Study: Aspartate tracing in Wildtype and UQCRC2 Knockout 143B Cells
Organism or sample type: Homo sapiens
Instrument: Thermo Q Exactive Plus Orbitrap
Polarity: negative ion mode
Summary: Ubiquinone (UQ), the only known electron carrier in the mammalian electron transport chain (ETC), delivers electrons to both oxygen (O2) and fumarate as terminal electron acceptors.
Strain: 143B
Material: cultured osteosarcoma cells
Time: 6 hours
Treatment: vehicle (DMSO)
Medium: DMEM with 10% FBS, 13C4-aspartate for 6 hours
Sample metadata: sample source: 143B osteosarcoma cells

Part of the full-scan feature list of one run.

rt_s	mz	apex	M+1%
27	92.024	1.0e5	-
27	82.040	7.7e4	-
27	122.060	3.0e4	-
27	201.076	2.4e4	-
27	100.003	2.3e4	-
28	95.024	4.3e4	-
28	97.064	2.6e4	-
28	157.058	2.3e4	-
30	84.989	3.4e4	-
30	109.941	2.5e4	-
30	187.107	2.4e4	-
30	198.149	2.3e4	-
30	149.008	2.3e4	-
31	146.965	1.3e5	-
31	198.953	2.7e4	-
33	137.939	1.2e5	-
33	105.988	3.6e4	-
33	181.122	3.0e4	-
33	123.007	2.7e4	-
33	209.117	2.3e4	-
34	157.116	9.4e4	-
34	184.097	3.6e4	-
34	149.096	2.5e4	-
34	208.097	2.4e4	-
36	93.030	4.7e4	-
36	150.066	4.3e4	-
36	93.000	2.9e4	-
36	163.075	2.7e4	-
36	157.187	2.7e4	-
36	118.050	2.7e4	-
36	187.060	2.6e4	-
37	154.094	2.4e4	-
40	186.121	2.6e4	-
41	157.116	9.7e4	-
41	142.094	3.3e4	-
41	149.096	2.3e4	-
43	139.039	2.9e4	-
43	77.968	2.9e4	-
44	108.020	4.9e4	-
44	99.080	3.7e4	-
